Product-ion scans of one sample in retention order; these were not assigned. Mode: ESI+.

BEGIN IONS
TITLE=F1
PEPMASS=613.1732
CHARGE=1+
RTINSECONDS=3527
149.0426 317
221.0810 316
222.0819 218
285.0054 229
286.0055 227
287.0028 242
355.0646 402
356.0655 789
357.0625 915
358.0630 999
END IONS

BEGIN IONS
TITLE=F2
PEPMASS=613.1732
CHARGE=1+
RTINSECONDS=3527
356.1537 628
357.2534 243
358.2014 999
580.1681 60
595.0571 37
END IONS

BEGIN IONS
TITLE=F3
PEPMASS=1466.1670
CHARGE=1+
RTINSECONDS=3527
719.6179 73
720.6252 860
734.6810 120
745.8558 68
746.6710 999
747.6640 116
760.6684 151
903.7008 81
929.7129 103
1407.2906 62
END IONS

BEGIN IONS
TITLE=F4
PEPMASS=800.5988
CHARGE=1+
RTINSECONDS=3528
184.0209 381
414.3906 75
489.4098 24
507.3955 21
659.6964 139
677.7078 80
741.3617 46
757.5651 999
782.7570 26
END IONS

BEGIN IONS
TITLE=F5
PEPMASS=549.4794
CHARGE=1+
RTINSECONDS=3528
95.0843 856
97.1000 367
109.0998 553
111.1155 193
121.0995 328
123.1152 308
135.1149 336
264.2647 450
265.2667 199
549.4797 999
END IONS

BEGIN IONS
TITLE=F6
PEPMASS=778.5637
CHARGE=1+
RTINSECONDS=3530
91.0531 55
93.0687 59
95.0843 58
107.0841 70
119.0841 69
133.0990 59
294.3109 157
361.2684 72
387.2841 999
392.2871 211
END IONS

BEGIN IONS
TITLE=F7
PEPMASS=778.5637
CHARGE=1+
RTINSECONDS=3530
361.2729 28
364.4142 26
387.2963 389
392.2939 999
418.2874 128
637.5849 36
760.6547 185
END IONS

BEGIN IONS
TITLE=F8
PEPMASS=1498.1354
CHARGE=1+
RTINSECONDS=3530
604.6653 363
629.6141 568
655.7815 386
746.7308 999
750.8167 373
768.6098 462
769.5063 553
770.6776 887
778.6154 354
796.8345 363
END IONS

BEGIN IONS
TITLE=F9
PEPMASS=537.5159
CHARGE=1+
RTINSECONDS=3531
95.0843 923
97.0999 358
109.0998 614
123.1150 371
149.0425 264
239.2329 435
282.2752 999
297.2737 394
300.0581 256
537.5175 495
END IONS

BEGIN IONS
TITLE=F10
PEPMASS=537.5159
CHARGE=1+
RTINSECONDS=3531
113.1155 107
127.1181 182
137.0614 68
141.1456 330
155.2034 170
183.2289 85
225.2374 545
239.2314 138
281.1965 999
297.2681 278
END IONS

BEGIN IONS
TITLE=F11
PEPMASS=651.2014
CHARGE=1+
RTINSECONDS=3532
368.3011 72
632.7237 798
633.8082 999
646.3530 93
END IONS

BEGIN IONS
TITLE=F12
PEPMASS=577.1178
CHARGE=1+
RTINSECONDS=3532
149.0427 827
221.0810 999
239.0910 507
264.2647 756
281.0471 305
285.0060 465
299.0567 443
355.0645 580
400.9778 430
415.0302 263
END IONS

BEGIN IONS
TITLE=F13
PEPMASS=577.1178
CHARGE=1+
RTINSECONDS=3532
221.0401 407
264.2783 885
265.2263 527
282.2709 204
355.3446 238
359.3434 124
508.7560 126
547.6500 195
558.5119 999
559.6465 280
END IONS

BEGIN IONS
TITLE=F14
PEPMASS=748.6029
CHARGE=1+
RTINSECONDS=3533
184.0098 999
185.0129 276
186.0201 130
END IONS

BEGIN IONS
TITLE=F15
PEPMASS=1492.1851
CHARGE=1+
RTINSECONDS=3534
720.6523 98
744.7759 29
745.8137 67
746.6582 999
747.6955 61
760.6743 161
772.7428 98
929.7201 103
1433.1749 42
END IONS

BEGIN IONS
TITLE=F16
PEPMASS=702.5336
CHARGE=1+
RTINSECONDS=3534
339.2666 272
364.2404 999
390.2086 37
392.2874 88
684.5200 158
END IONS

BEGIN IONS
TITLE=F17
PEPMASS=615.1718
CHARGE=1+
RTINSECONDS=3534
149.0427 630
151.0391 417
223.0771 473
286.0063 416
287.0029 820
288.0025 678
301.0552 367
357.0624 639
358.0630 999
359.0605 545
END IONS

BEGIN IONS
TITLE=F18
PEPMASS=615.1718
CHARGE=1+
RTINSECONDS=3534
283.1177 50
355.1323 85
356.1332 246
357.1072 636
358.0941 999
359.0903 614
360.0659 476
374.1301 62
582.2430 135
598.1645 74
END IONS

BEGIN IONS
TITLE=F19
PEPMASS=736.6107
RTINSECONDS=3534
146.9796 108
184.0705 999
185.0742 241
186.0749 88
294.3113 69
295.3147 73
590.5486 80
612.5316 56
END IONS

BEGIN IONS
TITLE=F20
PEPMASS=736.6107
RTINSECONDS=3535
292.3607 340
294.2878 976
295.3448 999
297.2905 174
538.7806 100
589.8649 89
590.5701 549
612.4267 806
693.2789 57
718.7512 104
END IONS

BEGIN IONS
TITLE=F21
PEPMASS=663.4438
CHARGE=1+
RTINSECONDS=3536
439.1968 130
495.2589 999
551.3200 694
607.3816 192
END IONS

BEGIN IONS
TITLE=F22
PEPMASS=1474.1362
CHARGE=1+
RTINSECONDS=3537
392.3500 65
605.6430 442
728.7068 228
744.7770 61
746.6158 999
753.1082 140
754.6647 137
770.6892 72
772.7274 162
996.9139 118
END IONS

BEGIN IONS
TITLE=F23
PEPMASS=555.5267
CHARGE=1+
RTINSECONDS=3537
313.2271 220
357.2134 29
387.4244 91
452.4627 103
498.4503 59
499.5081 89
537.4177 999
END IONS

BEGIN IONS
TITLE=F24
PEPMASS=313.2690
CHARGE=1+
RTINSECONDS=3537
95.0844 340
97.1000 94
103.0742 57
109.0998 194
111.1155 26
123.1153 102
137.1305 37
239.2335 40
257.2439 195
313.2696 999
END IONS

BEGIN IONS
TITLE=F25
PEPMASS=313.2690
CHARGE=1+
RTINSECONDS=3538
69.0760 48
85.0441 98
95.1280 218
125.1427 124
137.1164 81
155.1783 27
173.1125 32
221.2755 133
239.2881 999
257.2735 826
END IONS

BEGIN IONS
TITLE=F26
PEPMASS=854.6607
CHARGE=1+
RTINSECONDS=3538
490.4318 656
598.4230 143
671.4745 213
731.5134 189
758.2972 375
767.6199 476
795.6991 999
806.5699 205
815.8854 148
817.8063 391
END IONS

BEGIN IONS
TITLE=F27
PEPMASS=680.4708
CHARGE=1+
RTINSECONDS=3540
309.2628 261
496.3151 233
534.7159 177
538.6771 396
539.7551 442
575.4723 161
624.5257 244
644.3766 371
648.3102 232
662.6302 999
END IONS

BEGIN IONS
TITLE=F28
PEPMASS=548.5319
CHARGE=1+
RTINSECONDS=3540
252.2651 130
264.2647 999
282.2750 197
284.2906 21
END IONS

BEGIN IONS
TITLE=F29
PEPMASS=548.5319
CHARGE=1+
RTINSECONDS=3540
121.0949 62
135.0756 165
150.9882 66
264.2009 850
265.2668 76
282.3212 387
284.2922 52
518.6248 298
530.5352 999
531.5366 272
END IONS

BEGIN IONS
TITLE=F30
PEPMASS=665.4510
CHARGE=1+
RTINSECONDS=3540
440.2010 92
441.2036 93
495.2600 110
496.2626 651
497.2655 999
552.3234 341
553.3265 820
608.3869 46
609.3900 245
665.4482 61
END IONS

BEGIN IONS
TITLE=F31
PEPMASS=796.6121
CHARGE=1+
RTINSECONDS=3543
184.0087 999
510.5328 27
655.5878 220
736.6755 28
737.5824 104
END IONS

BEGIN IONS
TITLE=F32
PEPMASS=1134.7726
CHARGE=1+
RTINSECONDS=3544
264.2682 233
607.8141 168
630.7748 374
784.6206 160
794.6582 141
853.9552 153
972.6709 204
1037.6449 185
1098.9226 134
1116.8894 999
END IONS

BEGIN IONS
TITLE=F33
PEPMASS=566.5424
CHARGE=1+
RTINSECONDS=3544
102.9048 161
111.8976 147
144.8883 132
196.0539 150
225.9562 131
252.2616 187
264.2644 999
303.1300 170
333.4127 148
384.7088 135
END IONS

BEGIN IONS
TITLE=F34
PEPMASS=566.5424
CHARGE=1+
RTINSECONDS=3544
226.0971 867
311.1148 412
356.2059 462
510.2926 999
511.1360 579
548.7363 662
549.5015 260
END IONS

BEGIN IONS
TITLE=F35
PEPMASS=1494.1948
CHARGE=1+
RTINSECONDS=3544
720.6655 93
721.6694 104
746.6483 863
747.6398 999
748.6415 184
760.6803 152
761.6743 170
772.6875 94
773.6871 135
930.7358 82
END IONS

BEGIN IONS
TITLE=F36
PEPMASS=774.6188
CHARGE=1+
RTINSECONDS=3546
183.9923 999
185.0079 220
186.0502 95
633.5148 38
731.5488 222
END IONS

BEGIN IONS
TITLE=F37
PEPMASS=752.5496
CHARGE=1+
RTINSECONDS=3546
361.2664 265
364.3554 34
392.2687 999
392.9204 36
611.5947 34
734.5929 145
END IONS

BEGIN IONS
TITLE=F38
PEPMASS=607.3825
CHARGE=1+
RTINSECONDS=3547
265.2333 44
266.2205 47
267.2567 27
268.2690 20
495.3328 99
551.3557 999
END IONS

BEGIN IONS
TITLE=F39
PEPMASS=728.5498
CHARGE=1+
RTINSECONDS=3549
95.0843 63
109.0998 50
121.0995 29
294.3116 77
337.2691 999
339.2845 276
364.2566 30
365.3001 154
390.2718 45
392.2870 167
END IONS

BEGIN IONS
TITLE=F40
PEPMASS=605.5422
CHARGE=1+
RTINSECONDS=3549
95.0844 436
97.1000 234
109.0998 301
111.1155 128
121.0996 176
123.1153 156
135.1150 171
149.1304 89
265.2491 197
605.5422 999
END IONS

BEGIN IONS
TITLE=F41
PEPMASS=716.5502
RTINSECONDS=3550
95.0844 40
97.1000 34
109.0998 33
121.0995 38
135.1149 40
184.0706 175
265.2489 36
280.2961 92
339.2846 999
378.2715 158
END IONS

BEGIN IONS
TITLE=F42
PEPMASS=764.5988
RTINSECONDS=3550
184.0705 999
185.0741 240
186.0748 100
764.5943 35
END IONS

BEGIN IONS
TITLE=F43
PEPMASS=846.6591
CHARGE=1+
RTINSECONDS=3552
184.0728 299
464.4045 147
562.4029 53
564.2960 45
605.6240 36
705.7407 527
748.6492 36
786.7163 249
787.6039 999
802.9038 26
END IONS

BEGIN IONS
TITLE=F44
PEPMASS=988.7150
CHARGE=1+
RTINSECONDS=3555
390.1900 566
426.0135 699
646.7634 339
652.2802 568
889.8149 374
907.0637 331
930.7990 339
932.9829 577
953.0371 999
969.5997 369
END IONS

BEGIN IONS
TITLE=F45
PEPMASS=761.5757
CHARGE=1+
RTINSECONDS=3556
183.9665 999
185.0348 159
294.3173 404
295.3456 154
297.3175 51
321.2700 64
430.4078 43
637.6853 113
718.5454 54
740.4545 34
END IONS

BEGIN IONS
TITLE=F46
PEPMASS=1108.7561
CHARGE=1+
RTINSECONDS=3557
320.1514 999
325.3221 584
575.4478 501
699.3995 336
782.5688 314
993.9384 466
1047.2610 324
1049.4043 680
1065.5004 463
1073.8206 550
END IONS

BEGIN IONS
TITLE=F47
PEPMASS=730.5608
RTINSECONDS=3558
184.0706 999
337.2696 307
338.2722 535
339.2763 324
340.2875 190
365.2990 94
366.3041 200
367.3044 127
392.2884 67
589.5468 666
END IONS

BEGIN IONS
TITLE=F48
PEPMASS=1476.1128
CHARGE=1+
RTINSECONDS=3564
589.6646 758
605.5264 999
606.6791 690
607.5552 579
718.6141 568
730.6820 689
732.7021 538
744.6362 705
746.8231 963
747.7387 657
END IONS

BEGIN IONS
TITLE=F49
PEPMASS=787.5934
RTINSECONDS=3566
183.9936 999
185.2223 295
461.0998 95
489.2234 99
499.4375 110
503.2489 147
663.9985 29
728.6609 85
743.7195 109
769.6365 151
END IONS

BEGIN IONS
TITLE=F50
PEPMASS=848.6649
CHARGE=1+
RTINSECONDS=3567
184.0090 714
291.0892 58
538.4261 36
564.2093 29
590.4691 40
665.4659 51
785.6306 51
789.6366 340
830.8208 55
848.6738 999
END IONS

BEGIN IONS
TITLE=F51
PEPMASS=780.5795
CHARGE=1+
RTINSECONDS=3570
95.0843 197
121.0993 116
146.9795 999
184.0705 546
293.2802 163
356.2896 177
388.2884 129
389.2896 115
639.5634 252
721.5073 313
END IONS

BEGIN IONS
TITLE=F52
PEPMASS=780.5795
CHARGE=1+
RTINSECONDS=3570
388.3772 23
392.3232 29
464.4704 26
600.6393 26
625.1351 36
639.6835 153
682.9548 23
721.5927 999
762.6918 84
END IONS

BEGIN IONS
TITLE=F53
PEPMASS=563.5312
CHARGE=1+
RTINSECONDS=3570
127.0569 249
141.0626 111
223.8303 81
225.2558 279
247.2749 82
263.2474 381
265.3108 212
281.1985 999
289.2859 214
323.3247 295
END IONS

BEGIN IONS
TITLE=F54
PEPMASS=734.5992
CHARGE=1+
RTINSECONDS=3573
183.9752 999
294.3318 37
308.2638 28
589.6853 290
609.5567 43
610.4557 88
611.6730 330
734.5928 138
END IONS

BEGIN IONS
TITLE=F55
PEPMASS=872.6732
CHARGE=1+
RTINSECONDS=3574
184.0818 542
310.0319 264
464.3767 809
465.4821 432
490.5029 474
492.4497 999
812.5393 641
813.5164 811
854.6500 384
855.5067 332
END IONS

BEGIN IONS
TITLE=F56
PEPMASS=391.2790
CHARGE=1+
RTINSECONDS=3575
83.0396 223
121.1383 203
123.1224 177
207.1074 159
229.1672 162
285.3172 232
294.3461 999
317.3731 502
373.3045 182
374.0095 325
END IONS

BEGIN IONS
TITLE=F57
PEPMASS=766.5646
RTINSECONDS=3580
294.2604 126
345.9415 126
498.3597 91
583.8027 122
604.7371 290
668.5909 300
707.5084 999
708.1345 195
708.7994 91
740.3925 128
END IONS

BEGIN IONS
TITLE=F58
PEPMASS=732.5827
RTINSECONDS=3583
184.0716 999
439.3721 72
451.3580 73
464.3152 62
478.8660 35
580.9069 41
587.5702 288
608.4932 122
609.6341 766
634.8102 210
END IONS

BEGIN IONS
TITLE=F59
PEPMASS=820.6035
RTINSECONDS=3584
184.0190 447
633.7345 74
635.5867 51
637.7126 37
640.7349 68
665.6251 30
679.6322 50
760.5327 75
761.5979 999
802.5149 41
END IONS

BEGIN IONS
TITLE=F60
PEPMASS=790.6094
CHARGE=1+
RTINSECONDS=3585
183.9592 999
184.9841 265
186.0106 118
605.6731 153
610.6980 44
628.4954 20
731.6641 20
END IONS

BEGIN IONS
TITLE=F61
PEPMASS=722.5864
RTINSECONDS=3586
184.0462 999
185.0589 225
483.4243 104
510.3506 38
597.4844 50
598.9119 32
676.6405 21
679.6805 26
END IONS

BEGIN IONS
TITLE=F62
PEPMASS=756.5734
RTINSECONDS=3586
146.9795 280
184.0704 999
363.2843 144
364.2873 260
365.2906 180
392.3181 122
551.5348 241
615.5624 125
697.5048 716
756.5807 190
END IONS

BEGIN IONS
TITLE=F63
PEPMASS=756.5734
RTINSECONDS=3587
184.0988 180
554.6743 115
618.7155 155
633.6640 499
657.7871 145
659.5870 507
697.3368 999
698.5334 207
737.6729 163
747.2732 112
END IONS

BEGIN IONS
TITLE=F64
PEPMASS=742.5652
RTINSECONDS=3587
95.0844 98
146.9798 197
184.0707 846
306.3114 86
339.2848 999
353.3005 637
390.2720 92
404.2868 150
537.5165 133
683.4890 159
END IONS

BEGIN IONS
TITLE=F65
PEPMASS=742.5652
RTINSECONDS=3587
184.0480 436
444.2732 80
459.2291 127
537.6912 114
546.2821 91
593.2887 123
683.5869 999
699.7968 71
714.3062 108
725.3895 65
END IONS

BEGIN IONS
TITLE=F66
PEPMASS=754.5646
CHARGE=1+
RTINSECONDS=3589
93.0687 52
95.0844 105
109.0997 59
121.0996 60
294.3116 81
363.2844 999
364.2562 83
365.3002 69
391.3153 500
392.2871 185
END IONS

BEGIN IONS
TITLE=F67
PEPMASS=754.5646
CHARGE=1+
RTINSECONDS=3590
280.3373 167
392.2274 999
393.3588 156
613.6603 158
693.6755 246
695.9799 289
696.6816 133
710.6891 202
736.5378 199
737.6445 305
END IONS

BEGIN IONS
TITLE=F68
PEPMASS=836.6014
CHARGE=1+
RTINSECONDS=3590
146.9798 999
184.0708 340
265.2491 25
293.2795 25
467.2467 45
495.2772 23
631.5573 415
653.5384 809
777.5294 206
836.6016 70
END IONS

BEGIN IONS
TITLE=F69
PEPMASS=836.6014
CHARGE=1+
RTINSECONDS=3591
512.2450 61
540.2723 22
653.5977 213
777.5449 999
778.7043 48
END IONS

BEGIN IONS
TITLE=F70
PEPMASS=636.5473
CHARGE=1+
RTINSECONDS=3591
95.0845 121
97.0996 66
109.0992 57
184.0709 226
281.2427 115
283.2590 999
309.2744 715
311.2889 141
337.2685 139
339.2843 131
END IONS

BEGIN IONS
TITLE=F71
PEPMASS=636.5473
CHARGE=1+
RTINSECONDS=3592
283.2619 792
309.3181 857
311.3596 109
337.3661 357
339.3344 258
474.2900 118
601.6072 951
611.0950 110
618.5864 372
619.5502 999
END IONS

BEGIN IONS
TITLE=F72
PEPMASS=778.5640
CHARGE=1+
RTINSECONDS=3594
91.0531 70
93.0687 54
95.0843 73
105.0686 61
119.0840 61
133.0993 54
184.0706 52
294.3117 169
387.2843 999
392.2870 269
END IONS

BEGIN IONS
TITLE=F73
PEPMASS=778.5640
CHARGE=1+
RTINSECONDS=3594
264.2373 184
273.2634 267
392.3740 999
510.1885 40
653.4281 68
654.4960 585
655.6984 189
END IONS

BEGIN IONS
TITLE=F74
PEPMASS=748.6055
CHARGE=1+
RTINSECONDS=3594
183.9859 999
184.9890 265
185.9921 92
563.6263 30
605.6517 46
606.5596 83
607.5986 471
END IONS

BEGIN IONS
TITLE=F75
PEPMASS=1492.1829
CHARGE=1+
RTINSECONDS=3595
605.5750 78
720.6199 243
745.8012 89
746.6548 999
747.6642 95
760.7516 195
772.6775 347
773.6669 72
929.6887 103
1433.2858 63
END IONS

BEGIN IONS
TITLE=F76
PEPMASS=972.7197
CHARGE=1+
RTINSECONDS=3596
184.0705 255
250.2486 190
251.2535 102
252.2662 42
262.2490 999
263.2524 626
264.2663 262
265.2707 63
280.2588 59
340.0027 41
END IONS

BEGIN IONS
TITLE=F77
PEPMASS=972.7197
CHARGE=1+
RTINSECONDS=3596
628.5920 168
629.7668 780
630.7341 997
646.7578 216
647.7119 456
648.7166 999
809.8672 240
810.7183 651
954.6842 937
955.5542 149
END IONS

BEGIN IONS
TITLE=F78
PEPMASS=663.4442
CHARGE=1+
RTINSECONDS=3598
439.1967 132
495.2587 999
551.3199 699
607.3813 192
END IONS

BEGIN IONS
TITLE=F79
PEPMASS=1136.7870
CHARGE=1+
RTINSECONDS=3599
509.4285 422
532.4578 216
650.8345 675
788.8188 255
904.6821 262
1005.2839 228
1048.9303 257
1077.5018 241
1091.7826 221
1118.9083 999
END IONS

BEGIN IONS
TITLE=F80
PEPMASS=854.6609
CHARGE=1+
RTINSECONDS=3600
472.2716 119
488.4047 94
570.3684 117
671.4739 117
705.9590 120
766.5388 92
795.6725 999
810.5947 95
836.4092 355
837.5514 108
END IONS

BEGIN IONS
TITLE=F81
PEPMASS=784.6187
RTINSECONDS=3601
491.2722 23
520.4369 48
601.8558 67
725.6194 999
751.7644 45
758.0740 41
END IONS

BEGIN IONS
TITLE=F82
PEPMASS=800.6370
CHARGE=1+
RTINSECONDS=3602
183.9795 999
185.0745 119
186.0834 43
414.2767 55
507.3822 46
659.6500 224
677.5791 89
741.5752 45
757.5305 805
782.7852 55
END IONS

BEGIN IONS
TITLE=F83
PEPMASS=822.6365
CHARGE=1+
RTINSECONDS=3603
184.0161 999
184.9597 27
510.4373 20
536.5411 24
639.5503 46
647.5969 20
681.7830 34
762.4683 21
763.7157 189
794.8389 22
END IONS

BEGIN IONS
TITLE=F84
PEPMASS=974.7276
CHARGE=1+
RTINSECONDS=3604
630.7570 48
631.6787 101
632.6663 186
649.7839 25
650.7476 57
956.7858 999
END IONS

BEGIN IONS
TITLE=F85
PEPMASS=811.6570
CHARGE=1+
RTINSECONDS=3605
184.0755 254
208.1537 42
628.6589 43
629.7112 200
650.7275 48
752.5811 138
753.5884 999
769.1692 44
794.8099 63
795.4749 47
END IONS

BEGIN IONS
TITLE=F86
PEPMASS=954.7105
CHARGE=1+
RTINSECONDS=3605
252.2656 147
264.2653 999
265.2689 64
282.2755 151
600.6003 24
612.5995 48
614.6153 72
630.6104 69
END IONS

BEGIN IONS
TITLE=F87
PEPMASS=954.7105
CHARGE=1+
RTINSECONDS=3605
264.2640 425
366.4491 22
600.7006 67
612.6453 999
613.3708 33
614.6785 164
630.6428 957
792.7178 94
END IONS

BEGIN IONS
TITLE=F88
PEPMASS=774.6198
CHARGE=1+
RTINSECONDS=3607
184.0233 999
185.0159 259
186.0916 90
633.6707 37
731.5905 109
774.6238 29
END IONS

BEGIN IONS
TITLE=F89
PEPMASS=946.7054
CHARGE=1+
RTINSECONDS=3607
518.4703 234
604.7053 371
622.7191 228
784.7836 281
847.0021 266
886.6420 503
902.6494 337
910.7042 279
928.8842 999
929.5974 266
END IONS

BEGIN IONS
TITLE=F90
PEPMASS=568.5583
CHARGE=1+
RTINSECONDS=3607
95.0843 43
109.0998 32
266.2805 267
284.2909 743
302.3012 95
532.5381 74
550.5480 999
END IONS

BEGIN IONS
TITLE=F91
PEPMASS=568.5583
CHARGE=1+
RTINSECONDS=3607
283.3442 57
313.3667 109
415.4633 118
465.5602 42
512.4556 295
540.3140 87
545.1605 76
545.9235 271
550.7611 999
END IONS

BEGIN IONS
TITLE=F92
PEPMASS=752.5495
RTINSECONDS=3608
414.2990 132
495.5441 103
627.5924 999
628.5474 963
629.6350 215
654.8124 96
708.7830 422
709.7039 295
733.8524 124
737.1215 138
END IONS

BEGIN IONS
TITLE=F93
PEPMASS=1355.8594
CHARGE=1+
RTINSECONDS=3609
709.8353 80
964.0168 79
972.9180 132
989.5104 66
1193.5328 140
1277.8845 81
1294.8940 104
1317.2949 72
1323.6780 171
1337.8911 999
END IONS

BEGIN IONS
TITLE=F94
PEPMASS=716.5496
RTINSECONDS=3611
95.0843 23
184.0705 255
265.2485 25
280.2959 38
325.2693 321
339.2845 999
353.3001 156
364.2561 26
378.2714 164
392.2870 54
END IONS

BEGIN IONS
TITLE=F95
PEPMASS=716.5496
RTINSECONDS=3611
184.0911 774
349.4301 248
378.3635 759
392.3226 616
656.6631 272
657.5887 244
673.5347 331
697.8661 570
698.6908 999
699.7499 297
END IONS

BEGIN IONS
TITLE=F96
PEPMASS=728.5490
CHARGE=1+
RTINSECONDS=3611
95.0843 112
109.0998 78
121.0995 65
292.2959 78
294.3113 84
337.2692 899
339.2845 999
365.3000 209
390.2715 166
392.2870 184
END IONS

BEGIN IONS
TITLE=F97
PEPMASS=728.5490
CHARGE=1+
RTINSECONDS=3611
288.2591 256
364.0844 328
501.7413 230
504.3952 169
601.5815 250
605.3812 254
668.6158 999
670.4957 224
691.8901 177
710.3381 238
END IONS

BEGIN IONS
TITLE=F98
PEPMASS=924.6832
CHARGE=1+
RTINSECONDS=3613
464.4541 422
615.5654 650
619.5990 380
654.6094 391
675.3578 373
741.5347 999
843.9535 472
864.3477 837
865.5444 414
906.7887 736
END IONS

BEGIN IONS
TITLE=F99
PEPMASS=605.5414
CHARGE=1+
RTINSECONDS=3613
95.0843 748
97.0999 422
109.0997 561
111.1153 248
121.0995 356
123.1152 278
135.1149 330
264.2646 421
265.2525 280
605.5411 999
END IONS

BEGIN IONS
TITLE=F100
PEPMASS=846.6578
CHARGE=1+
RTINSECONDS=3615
184.0576 291
464.4467 292
564.4277 253
574.7166 84
580.4547 178
639.7512 116
723.5260 136
787.5984 999
790.5663 240
803.5894 390
END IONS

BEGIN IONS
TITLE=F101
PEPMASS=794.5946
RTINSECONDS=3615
146.9797 140
164.0061 47
184.0706 999
589.5466 181
611.5290 127
631.5576 22
653.5383 53
735.5193 657
751.5137 24
794.5925 202
END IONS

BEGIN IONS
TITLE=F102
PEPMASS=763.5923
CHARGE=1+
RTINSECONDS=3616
183.9684 999
185.2196 130
356.0982 58
459.1363 31
525.4885 32
620.9060 47
639.5611 188
668.3912 45
718.8582 89
750.0763 45
END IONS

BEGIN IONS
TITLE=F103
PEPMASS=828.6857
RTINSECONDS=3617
184.1199 645
488.2928 999
490.3946 533
530.4633 329
548.3217 483
576.2036 324
616.7220 548
782.7747 385
810.6086 852
819.2157 710
END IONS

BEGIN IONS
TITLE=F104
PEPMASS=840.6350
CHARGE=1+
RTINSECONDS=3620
184.0657 999
550.5861 66
576.6721 47
602.4333 39
657.8545 57
781.0229 79
781.6758 197
784.6537 63
797.6322 48
822.9600 59
END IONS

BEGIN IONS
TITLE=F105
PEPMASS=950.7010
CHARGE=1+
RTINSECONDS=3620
390.8167 95
623.5872 247
768.6680 266
816.4357 118
827.5387 999
854.8898 140
890.8473 150
891.8145 284
932.5933 418
933.5852 245
END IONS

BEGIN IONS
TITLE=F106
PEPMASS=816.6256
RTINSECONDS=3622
183.9921 999
185.0002 284
186.0021 96
631.7040 40
693.6057 27
757.6471 148
773.6033 40
END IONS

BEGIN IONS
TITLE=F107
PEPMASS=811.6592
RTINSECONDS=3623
184.0535 34
627.7315 30
628.6178 184
631.6667 59
649.7039 36
687.5745 36
751.8094 131
752.5765 999
753.6364 29
793.7346 31
END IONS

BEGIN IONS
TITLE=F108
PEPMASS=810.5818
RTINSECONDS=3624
184.1286 28
627.5748 204
629.6881 29
630.7180 109
648.7141 68
751.5527 999
END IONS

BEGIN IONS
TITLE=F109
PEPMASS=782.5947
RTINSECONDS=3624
393.2965 27
599.5897 101
602.6299 117
604.7305 23
620.7419 40
641.7344 63
722.9232 41
723.5668 999
END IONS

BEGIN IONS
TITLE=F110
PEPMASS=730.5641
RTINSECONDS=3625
95.0843 82
97.0999 80
109.0997 78
184.0705 574
294.3116 81
338.2724 86
339.2845 999
340.2877 98
367.3154 395
392.2867 166
END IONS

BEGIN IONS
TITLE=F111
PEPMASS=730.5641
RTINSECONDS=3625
184.0390 97
266.2824 309
336.2538 106
392.3152 255
433.4535 96
607.6036 999
671.5784 101
675.1454 584
711.7827 425
713.5229 87
END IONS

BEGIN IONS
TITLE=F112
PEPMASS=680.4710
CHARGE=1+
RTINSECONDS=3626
294.9221 107
309.3168 194
311.2378 169
484.3807 85
620.3417 108
622.5283 133
624.2697 265
662.4130 999
663.4551 592
671.6807 124
END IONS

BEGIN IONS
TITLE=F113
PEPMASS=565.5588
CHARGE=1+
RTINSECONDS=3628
281.2916 274
282.2751 997
299.3018 454
309.3223 288
310.3060 999
327.3323 455
565.5573 40
END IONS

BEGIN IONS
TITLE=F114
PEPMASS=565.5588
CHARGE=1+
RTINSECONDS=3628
281.2937 895
282.2475 165
299.2880 254
309.2901 999
310.2715 168
327.3316 328
547.6110 185
END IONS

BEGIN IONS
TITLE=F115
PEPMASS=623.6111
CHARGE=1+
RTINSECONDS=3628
271.1576 88
337.2558 69
369.2133 134
498.5086 132
565.7958 389
566.7522 88
567.3975 250
596.4740 113
605.6954 999
608.3600 187
END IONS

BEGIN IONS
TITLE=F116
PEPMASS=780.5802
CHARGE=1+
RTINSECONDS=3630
93.0687 49
95.0843 46
121.0996 50
135.1148 44
146.9795 44
294.3114 127
389.2993 999
391.3141 50
392.2867 210
417.3312 46
END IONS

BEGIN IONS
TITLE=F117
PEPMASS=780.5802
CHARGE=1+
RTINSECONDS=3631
364.3538 24
389.3654 357
390.4072 60
392.3116 999
393.2893 33
417.4207 34
597.6545 26
639.8537 107
721.6079 387
762.7241 231
END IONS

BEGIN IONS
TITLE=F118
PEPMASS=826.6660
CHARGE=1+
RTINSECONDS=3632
183.9886 268
185.0942 53
489.1918 59
509.5067 61
524.3725 57
543.5055 89
643.9357 75
728.7344 105
766.8995 84
767.6434 999
END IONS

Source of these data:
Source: Homo sapiens
MS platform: LTQ Orbitrap Velos
Run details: treatment: pandemic H1N1 influenza virus (Cal04); extract: MPLEx chloroform/methanol, organic phase (lipids); strain: Calu-3; material: cultured lung cells, lipid extract; time: 48 h; method: lipidomics LC-MS/MS, positive mode, C18 column, LTQ Orbitrap Velos
Study: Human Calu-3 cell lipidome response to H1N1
